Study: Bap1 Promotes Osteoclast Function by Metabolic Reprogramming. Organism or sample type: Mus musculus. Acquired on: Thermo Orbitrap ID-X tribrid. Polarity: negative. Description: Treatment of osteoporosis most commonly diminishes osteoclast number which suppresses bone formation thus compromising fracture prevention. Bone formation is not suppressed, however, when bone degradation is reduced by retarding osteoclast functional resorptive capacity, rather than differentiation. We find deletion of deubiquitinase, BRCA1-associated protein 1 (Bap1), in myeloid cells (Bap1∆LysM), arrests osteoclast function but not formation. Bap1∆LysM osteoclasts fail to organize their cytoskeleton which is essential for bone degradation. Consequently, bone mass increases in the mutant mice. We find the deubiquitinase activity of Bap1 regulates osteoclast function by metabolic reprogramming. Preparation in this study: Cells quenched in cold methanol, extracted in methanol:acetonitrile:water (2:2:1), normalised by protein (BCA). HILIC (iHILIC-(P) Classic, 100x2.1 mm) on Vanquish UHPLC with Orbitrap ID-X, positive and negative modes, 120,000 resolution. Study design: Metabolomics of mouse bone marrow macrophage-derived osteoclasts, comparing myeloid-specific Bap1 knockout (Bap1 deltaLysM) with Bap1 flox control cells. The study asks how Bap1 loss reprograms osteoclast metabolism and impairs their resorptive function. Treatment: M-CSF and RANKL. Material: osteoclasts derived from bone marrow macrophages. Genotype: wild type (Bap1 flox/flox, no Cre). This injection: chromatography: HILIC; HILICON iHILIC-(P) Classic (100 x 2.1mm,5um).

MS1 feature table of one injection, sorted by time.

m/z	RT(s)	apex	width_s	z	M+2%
343.210	347	7.9e3	7	-	-
187.098	347	4.7e3	19	-	-
94.030	347	4.2e3	14	-	-
144.067	347	4.2e3	29	-	-
110.036	347	3.1e3	31	-	-
99.045	347	3.1e3	64	-	-
592.583	347	2.8e3	12	-	-
132.057	347	2.6e3	16	-	-
212.835	347	2.5e3	9	-	-
111.056	347	2.3e3	55	-	-
444.185	347	1.9e3	7	-	-
164.035	347	1.8e3	22	-	-
386.240	348	2.4e4	7	1	-
188.056	348	2.3e4	7	-	-
653.142	348	1.0e4	7	-	-
272.089	348	5.2e3	7	-	-
307.074	348	4.1e3	14	-	-
184.002	348	3.5e3	7	-	-
175.061	348	1.8e3	7	-	-
152.534	350	2.3e4	12	2	-
315.081	350	1.6e4	7	-	-
146.052	350	7.9e3	19	-	-
493.112	350	5.7e3	12	-	-
457.276	350	3.3e3	9	-	-
147.043	352	1.4e4	12	-	-
457.280	352	4.7e3	9	-	-
97.028	352	1.7e3	16	-	-
130.065	354	1.8e4	10	1	42
146.051	354	1.5e4	10	-	-
88.042	354	9.5e3	16	-	-
670.328	354	9.4e3	7	-	-
408.182	354	9.2e3	10	-	-
275.089	354	5.5e3	12	-	-
93.046	354	5.5e3	17	-	-
146.054	354	4.5e3	12	-	-
563.174	354	3.4e3	7	-	-
603.162	354	3.4e3	10	-	-
88.043	354	2.9e3	10	-	-
149.047	354	2.1e3	52	-	-
665.291	355	3.1e4	7	1	-
